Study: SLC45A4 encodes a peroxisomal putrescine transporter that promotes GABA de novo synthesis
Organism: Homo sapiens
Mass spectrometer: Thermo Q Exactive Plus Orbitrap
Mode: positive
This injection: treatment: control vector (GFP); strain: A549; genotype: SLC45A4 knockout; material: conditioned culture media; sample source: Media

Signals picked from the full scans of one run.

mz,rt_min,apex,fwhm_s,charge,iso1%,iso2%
183.077,13.37,3.8e4,5,-,-,-
250.058,13.38,3.8e4,21,-,-,-
106.050,13.38,3.8e4,16,-,-,-
123.117,13.38,3.7e4,7,-,-,-
120.102,13.39,4.3e4,9,-,-,-
150.076,13.41,5.0e4,48,-,-,-
147.065,13.41,3.8e4,3,-,-,-
103.039,13.42,4.7e4,77,-,-,-
143.082,13.42,4.2e4,104,-,-,-
111.081,13.42,3.7e4,8,-,-,-
392.264,13.43,8.4e4,76,-,-,-
186.149,13.43,4.1e4,5,-,-,-
230.139,13.45,4.8e4,222,-,-,-
198.185,13.45,4.7e4,137,-,-,-
228.123,13.45,4.4e4,26,-,-,-
184.097,13.45,4.1e4,16,-,-,-
197.128,13.45,4.1e4,78,-,-,-
262.165,13.45,3.8e4,9,-,-,-
178.986,13.45,4.2e4,24,-,-,-
252.189,13.45,4.1e4,60,-,-,-
150.113,13.46,3.9e4,6,-,-,-
128.107,13.47,4.3e4,11,-,-,-
117.030,13.47,4.0e4,15,-,-,-
226.165,13.47,3.7e4,8,-,-,-
606.370,13.47,5.7e4,140,-,-,-
185.081,13.48,4.3e4,4,-,-,-
240.131,13.49,4.9e4,148,-,-,-
184.118,13.50,4.0e4,46,-,-,-
174.149,13.50,4.5e4,148,-,-,-
337.899,13.51,3.7e4,5,-,-,-
169.086,13.51,4.1e4,15,-,-,-
266.160,13.52,3.9e4,26,-,-,-
503.330,13.53,4.5e4,8,-,-,-
328.212,13.53,5.3e4,102,-,-,-
268.176,13.54,4.1e4,24,-,-,-
213.160,13.54,4.3e4,53,-,-,-
84.056,13.54,4.2e4,39,-,-,-
209.078,13.54,4.0e4,35,-,-,-
183.077,13.55,4.0e4,24,-,-,-
414.270,13.56,3.7e4,13,-,-,-
160.062,13.57,4.6e4,140,-,-,-
158.081,13.57,4.1e4,12,-,-,-
272.258,13.57,3.7e4,4,-,-,-
344.207,13.58,5.1e4,47,-,-,-
167.118,13.58,4.9e4,396,-,-,-
158.067,13.59,3.8e4,8,-,-,-
175.108,13.59,4.6e4,86,-,-,-
111.081,13.60,4.0e4,3,-,-,-
151.087,13.60,4.5e4,26,-,-,-
166.098,13.62,3.9e4,48,-,-,-
154.086,13.63,3.8e4,7,-,-,-
328.145,13.63,4.0e4,8,-,-,-
214.984,13.66,5.4e4,122,-,-,-
278.211,13.66,5.0e4,137,-,-,-
228.123,13.66,4.0e4,29,-,-,-
259.115,13.67,4.7e4,132,-,-,-
183.113,13.67,4.0e4,21,-,-,-
128.107,13.67,3.8e4,27,-,-,-
211.096,13.67,3.7e4,8,-,-,-
250.058,13.68,4.3e4,4,-,-,-
155.107,13.68,4.0e4,13,-,-,-
302.196,13.68,3.9e4,13,-,-,-
392.288,13.69,4.1e4,21,-,-,-
200.237,13.69,4.1e4,9,-,-,-
296.100,13.70,5.5e4,143,-,-,-
114.067,13.70,5.0e4,160,-,-,-
200.201,13.70,4.0e4,9,-,-,-
243.064,13.70,3.7e4,7,-,-,-
262.165,13.71,4.3e4,13,-,-,-
157.083,13.71,4.1e4,23,-,-,-
153.091,13.73,3.8e4,18,-,-,-
240.884,13.73,3.8e4,6,-,-,-
135.102,13.75,3.7e4,8,-,-,-
126.055,13.75,3.7e4,3,-,-,-
151.087,13.77,4.5e4,17,-,-,-
158.097,13.77,3.9e4,3,-,-,-
200.023,13.77,3.8e4,5,-,-,-
95.086,13.78,4.1e4,32,-,-,-
158.067,13.78,4.0e4,8,-,-,-
227.212,13.78,3.9e4,30,-,-,-
115.095,13.79,4.3e4,65,-,-,-
163.983,13.79,3.8e4,48,-,-,-
200.989,13.79,3.8e4,6,-,-,-
326.196,13.80,3.9e4,6,-,-,-
210.113,13.81,4.5e4,95,-,-,-
240.884,13.81,4.3e4,4,-,-,-
243.064,13.82,3.9e4,37,-,-,-
179.118,13.82,4.2e4,37,-,-,-
150.113,13.82,3.9e4,10,-,-,-
503.330,13.83,4.4e4,14,-,-,-
222.149,13.83,4.0e4,16,-,-,-
205.033,13.83,3.9e4,31,-,-,-
184.097,13.83,3.7e4,11,-,-,-
224.186,13.84,4.0e4,33,-,-,-
89.048,13.84,3.9e4,19,-,-,-
256.264,13.84,4.5e4,50,-,-,-
111.081,13.84,3.9e4,16,-,-,-
268.176,13.84,3.8e4,16,-,-,-
123.117,13.84,3.7e4,9,-,-,-
264.253,13.85,5.0e4,382,-,-,-
302.196,13.85,3.9e4,14,-,-,-
153.103,13.87,4.7e4,13,-,-,-
185.165,13.87,3.8e4,20,-,-,-
178.072,13.88,3.8e4,8,-,-,-
155.107,13.88,3.7e4,18,-,-,-
414.270,13.89,4.3e4,6,-,-,-
157.050,13.90,4.6e4,40,-,-,-
120.102,13.90,4.5e4,37,-,-,-
131.056,13.90,4.3e4,76,-,-,-
117.030,13.91,3.7e4,6,-,-,-
227.175,13.91,4.1e4,67,-,-,-
276.196,13.91,3.8e4,4,-,-,-
130.123,13.93,3.9e4,7,-,-,-
200.201,13.93,3.8e4,6,-,-,-
179.118,13.93,3.7e4,12,-,-,-
164.079,13.93,5.8e4,159,-,-,-
182.190,13.94,3.7e4,23,-,-,-
182.082,13.96,4.1e4,5,-,-,-
328.145,13.96,4.1e4,28,-,-,-
95.086,13.98,4.4e4,19,-,-,-
158.081,13.98,3.8e4,8,-,-,-
225.196,14.00,3.9e4,5,-,-,-
169.086,14.00,3.7e4,29,-,-,-
150.076,14.01,3.8e4,20,-,-,-
193.002,14.02,8.1e4,147,-,-,-
208.935,14.03,5.3e4,150,-,-,-
226.165,14.04,3.7e4,7,-,-,-
366.139,14.06,3.8e4,4,-,-,-
131.082,14.06,3.9e4,14,-,-,-
135.102,14.07,4.0e4,3,-,-,-
205.033,14.07,3.9e4,18,-,-,-
224.121,14.07,3.9e4,5,-,-,-
392.287,14.07,3.8e4,3,-,-,-
204.123,14.09,3.7e4,34,-,-,-
222.170,14.10,3.8e4,13,-,-,-
503.330,14.10,5.6e4,12,-,-,-
103.039,14.11,3.9e4,40,-,-,-
105.043,14.12,4.3e4,34,-,-,-
183.113,14.13,3.7e4,29,-,-,-
222.149,14.13,4.0e4,27,-,-,-
414.270,14.13,3.9e4,10,-,-,-
392.287,14.14,4.4e4,12,-,-,-
327.201,14.14,3.7e4,6,-,-,-
178.986,14.15,4.4e4,93,-,-,-
120.102,14.15,3.7e4,38,-,-,-
178.123,14.19,1.8e5,147,-,-,-
200.201,14.19,4.2e4,8,-,-,-
266.160,14.19,3.9e4,20,-,-,-
225.110,14.19,3.9e4,4,-,-,-
302.196,14.19,3.7e4,17,-,-,-
366.139,14.19,3.7e4,6,-,-,-
207.018,14.21,3.9e4,16,-,-,-
301.056,14.25,3.9e4,3,-,-,-
724.469,14.25,3.8e4,4,-,-,-
233.100,14.27,5.8e4,108,-,-,-
503.330,14.27,4.5e4,4,-,-,-
205.033,14.27,3.8e4,16,-,-,-
166.098,14.28,3.8e4,34,-,-,-
153.103,14.31,3.9e4,28,-,-,-
157.083,14.32,4.2e4,30,-,-,-
105.043,14.35,4.0e4,73,-,-,-
131.056,14.37,3.9e4,10,-,-,-
564.359,14.38,4.1e4,47,-,-,-
182.139,14.40,4.2e4,137,-,-,-
200.005,14.40,3.8e4,37,-,-,-
222.170,14.41,4.2e4,20,-,-,-
185.117,14.41,3.7e4,4,-,-,-
252.189,14.42,4.5e4,90,-,-,-
220.044,14.42,3.7e4,12,-,-,-
151.087,14.44,4.0e4,23,-,-,-
371.252,14.44,3.8e4,8,-,-,-
503.330,14.44,4.9e4,35,-,-,-
266.160,14.45,4.0e4,12,-,-,-
183.113,14.47,3.9e4,25,-,-,-
179.118,14.47,3.9e4,6,-,-,-
650.396,14.48,3.8e4,2,-,-,-
226.165,14.51,4.1e4,25,-,-,-
268.176,14.52,3.9e4,18,-,-,-
157.050,14.53,4.1e4,52,-,-,-
155.107,14.53,3.8e4,9,-,-,-
115.095,14.54,3.9e4,67,-,-,-
171.113,14.55,3.9e4,4,-,-,-
414.270,14.56,4.0e4,13,-,-,-
224.186,14.69,4.8e4,93,-,-,-
205.033,14.72,4.0e4,13,-,-,-
163.983,14.75,3.8e4,37,-,-,-
135.102,14.77,3.8e4,26,-,-,-
175.108,14.78,3.9e4,25,-,-,-
131.057,14.78,3.8e4,6,-,-,-
84.056,14.84,3.8e4,9,-,-,-
266.160,14.86,3.8e4,17,-,-,-
128.107,14.92,3.9e4,29,-,-,-
213.160,14.92,4.0e4,69,-,-,-
197.128,14.92,3.7e4,19,-,-,-
240.884,14.93,5.0e4,93,-,-,-
126.092,14.93,4.0e4,4,-,-,-
256.264,14.93,4.0e4,62,-,-,-
172.058,14.94,4.9e4,131,-,-,-
564.359,14.94,4.4e4,14,-,-,-
268.176,14.94,4.3e4,32,-,-,-
194.139,14.94,3.9e4,10,-,-,-
433.284,14.95,3.7e4,6,-,-,-
155.107,14.96,3.7e4,3,-,-,-
414.270,14.97,4.4e4,22,-,-,-
154.123,15.00,3.8e4,45,-,-,-
166.098,15.00,3.8e4,24,-,-,-
179.118,15.00,3.7e4,13,-,-,-
372.259,15.02,4.0e4,16,-,-,-
302.196,15.06,3.8e4,22,-,-,-
222.149,15.06,3.8e4,25,-,-,-
256.154,15.08,4.6e4,58,-,-,-
139.135,15.08,3.9e4,7,-,-,-
266.160,15.08,3.8e4,7,-,-,-
230.248,15.09,5.2e4,492,-,-,-
181.134,15.09,4.2e4,97,-,-,-
128.107,15.09,4.0e4,25,-,-,-
200.005,15.10,3.9e4,40,-,-,-
392.288,15.10,4.0e4,36,-,-,-
244.227,15.10,3.7e4,44,-,-,-
274.274,15.11,4.8e4,154,-,-,-
503.330,15.12,3.8e4,6,-,-,-
335.181,15.17,4.5e4,85,-,-,-
158.097,15.17,3.9e4,15,-,-,-
200.237,15.18,3.8e4,8,-,-,-
228.150,15.18,3.8e4,3,-,-,-
220.044,15.20,4.1e4,31,-,-,-
153.103,15.22,4.2e4,51,-,-,-
206.129,15.28,4.0e4,77,-,-,-
189.073,15.30,2.0e5,365,-,-,-
150.113,15.32,4.2e4,94,-,-,-
451.288,15.36,4.2e4,9,-,-,-
139.135,15.37,4.5e4,20,-,-,-
584.356,15.37,4.3e4,18,-,-,-
151.087,15.38,3.7e4,4,-,-,-
119.082,15.38,3.7e4,5,-,-,-
205.033,15.40,4.3e4,52,-,-,-
256.154,15.40,3.9e4,2,-,-,-
241.105,15.40,3.8e4,11,-,-,-
540.330,15.40,3.7e4,5,-,-,-
650.396,15.40,4.4e4,14,-,-,-
354.264,15.40,4.4e4,162,-,-,-
327.201,15.42,3.9e4,15,-,-,-
104.993,15.42,1.7e5,291,-,-,-
503.330,15.43,5.2e4,29,-,-,-
197.128,15.43,4.0e4,31,-,-,-
144.928,15.43,8.4e4,98,-,-,-
150.076,15.44,3.9e4,18,-,-,-
433.284,15.47,4.0e4,21,-,-,-
395.239,15.48,4.4e4,7,-,-,-
113.054,15.48,3.9e4,12,-,-,-
222.170,15.49,4.1e4,13,-,-,-
451.288,15.50,4.6e4,15,-,-,-
280.175,15.51,3.8e4,14,-,-,-
420.279,15.51,5.7e4,99,-,-,-
371.252,15.51,5.1e4,16,-,-,-
178.134,15.51,4.1e4,26,-,-,-
474.291,15.52,7.0e4,168,-,-,-
460.276,15.52,7.0e4,148,-,-,-
168.946,15.52,4.4e4,21,-,-,-
365.106,15.52,3.8e4,12,-,-,-
266.124,15.53,3.8e4,4,-,-,-
281.048,15.54,7.4e4,20,-,-,-
368.254,15.54,5.0e4,14,-,-,-
473.301,15.54,4.3e4,18,-,-,-
372.223,15.54,1.5e5,149,-,-,-
386.239,15.54,6.9e4,158,-,-,-
186.995,15.54,6.8e4,79,-,-,-
358.207,15.55,1.4e5,42,-,-,-
430.265,15.55,7.1e4,165,-,-,-
222.005,15.55,6.8e4,27,-,-,-
402.234,15.55,9.1e4,47,-,-,-
446.260,15.55,5.1e4,40,-,-,-
504.302,15.55,5.0e4,20,-,-,-
329.007,15.55,4.7e4,11,-,-,-
724.468,15.55,4.1e4,12,-,-,-
202.994,15.55,3.9e4,4,-,-,-
119.086,15.56,6.6e4,176,-,-,-
139.012,15.56,5.4e4,16,-,-,-
205.107,15.57,4.9e4,48,-,-,-
247.004,15.57,1.3e5,22,-,-,-
416.249,15.57,1.0e5,126,-,-,-
298.150,15.57,6.7e4,144,-,-,-
335.181,15.57,3.9e4,7,-,-,-
183.113,15.58,4.0e4,25,-,-,-
166.052,15.58,9.5e4,22,-,-,-
200.005,15.58,4.3e4,26,-,-,-
150.113,15.59,4.4e4,60,-,-,-
168.946,15.59,4.1e4,6,-,-,-
262.907,15.59,3.9e4,2,-,-,-
176.997,15.60,3.8e4,10,-,-,-
206.028,15.60,9.8e4,22,-,-,-
175.001,15.60,9.6e4,28,-,-,-
206.078,15.60,6.3e4,25,-,-,-
261.131,15.60,4.4e4,13,-,-,-
407.262,15.60,4.3e4,17,-,-,-
200.023,15.61,1.1e5,21,-,-,-
240.108,15.61,5.5e4,44,-,-,-
281.159,15.61,4.2e4,6,-,-,-
257.933,15.61,4.0e4,8,-,-,-
240.131,15.61,3.9e4,4,-,-,-
328.197,15.61,1.9e5,223,-,-,-
152.203,15.61,1.6e5,13,-,-,-
124.024,15.61,5.2e4,18,-,-,-
342.176,15.61,4.8e4,18,-,-,-
199.046,15.61,3.8e4,3,-,-,-
225.072,15.62,1.4e5,20,-,-,-
203.223,15.62,7.6e4,10,-,-,-
241.050,15.62,6.0e4,23,-,-,-
177.038,15.62,4.9e4,90,-,-,-
386.202,15.62,4.4e4,16,-,-,-
243.983,15.62,4.1e4,7,-,-,-
220.044,15.62,4.0e4,11,-,-,-
184.046,15.62,1.5e5,18,-,-,-
140.002,15.62,1.2e5,21,-,-,-
200.989,15.62,5.2e4,52,-,-,-
280.954,15.62,5.2e4,34,-,-,-
262.982,15.62,5.0e4,24,-,-,-
253.128,15.63,1.3e5,153,-,-,-
116.090,15.63,8.2e4,114,-,-,-
159.113,15.64,5.5e4,308,-,-,-
213.160,15.64,4.1e4,6,-,-,-
94.066,15.64,3.9e4,17,-,-,-
99.045,15.65,7.7e4,157,-,-,-
111.017,15.65,4.8e4,22,-,-,-
183.062,15.66,7.4e4,22,-,-,-
119.086,15.66,7.4e4,5,-,-,-
112.112,15.66,5.1e4,370,-,-,-
76.076,15.67,4.8e4,42,-,-,-
206.129,15.67,4.0e4,6,-,-,-
113.108,15.67,1.3e5,586,-,-,-
252.171,15.67,8.3e4,38,-,-,-
685.282,15.67,8.2e4,14,-,-,-
145.097,15.67,6.7e4,167,-,-,-
134.118,15.67,5.9e4,38,-,-,-
139.135,15.67,5.4e4,55,-,-,-
255.120,15.67,4.6e4,21,-,-,-
157.170,15.67,4.5e4,130,-,-,-
284.134,15.67,4.4e4,17,-,-,-
160.097,15.68,6.4e4,159,-,-,-
131.082,15.68,5.8e4,110,-,-,-
241.105,15.68,5.3e4,21,-,-,-
141.102,15.68,5.1e4,402,-,-,-
120.102,15.68,5.1e4,68,-,-,-
368.254,15.68,5.0e4,4,-,-,-
163.097,15.68,3.9e4,20,-,-,-
90.092,15.68,1.3e5,394,-,-,-
104.107,15.68,1.1e5,122,-,-,-
121.040,15.68,7.6e4,110,-,-,-
224.018,15.68,4.2e4,6,-,-,-
222.113,15.69,5.8e4,595,-,-,-
173.129,15.69,5.5e4,130,-,-,-
207.123,15.69,4.1e4,5,-,-,-
407.262,15.69,3.8e4,4,-,-,-
165.076,15.69,1.3e5,141,-,-,-
298.186,15.69,1.0e5,646,-,-,-
267.144,15.69,7.6e4,154,-,-,-
244.166,15.69,7.2e4,36,-,-,-
227.089,15.69,4.8e4,28,-,-,-
218.139,15.69,4.4e4,7,-,-,-
113.054,15.69,3.8e4,10,-,-,-
175.119,15.70,7.9e4,49,-,-,-
75.100,15.70,7.6e4,159,-,-,-
280.175,15.70,4.8e4,25,-,-,-
168.066,15.70,4.6e4,20,-,-,-
245.100,15.71,4.4e4,29,-,-,-
103.039,15.71,6.7e4,153,-,-,-
113.035,15.72,9.3e4,83,-,-,-
117.066,15.72,5.1e4,219,-,-,-
162.113,15.72,4.9e4,46,-,-,-
190.107,15.72,4.3e4,39,-,-,-
259.115,15.72,4.3e4,46,-,-,-
152.071,15.73,1.1e5,336,-,-,-
234.170,15.74,1.2e5,44,-,-,-
204.123,15.74,5.6e4,164,-,-,-
112.040,15.74,5.6e4,106,-,-,-
203.053,15.74,4.8e4,17,-,-,-
216.123,15.74,4.1e4,16,-,-,-
243.983,15.74,3.8e4,2,-,-,-
199.097,15.74,3.7e4,3,-,-,-
268.176,15.74,4.3e4,27,-,-,-
162.076,15.75,1.7e5,99,-,-,-
201.123,15.75,4.3e4,19,-,-,-
96.045,15.75,1.2e5,730,-,-,-
123.085,15.75,8.3e4,151,-,-,-
188.092,15.75,5.9e4,178,-,-,-
100.051,15.75,4.9e4,56,-,-,-
236.149,15.75,3.9e4,5,-,-,-
213.160,15.75,3.9e4,5,-,-,-
262.907,15.76,8.6e4,42,-,-,-
211.095,15.76,5.1e4,21,-,-,-
235.118,15.77,1.7e5,142,-,-,-
342.212,15.77,7.2e4,178,-,-,-
199.046,15.77,6.1e4,84,-,-,-
146.081,15.77,1.1e5,148,-,-,-
146.092,15.77,5.8e4,47,-,-,-
202.107,15.77,5.1e4,46,-,-,-
143.082,15.77,4.9e4,19,-,-,-
161.092,15.77,4.7e4,17,-,-,-
342.176,15.77,4.7e4,4,-,-,-
189.123,15.77,4.7e4,13,-,-,-
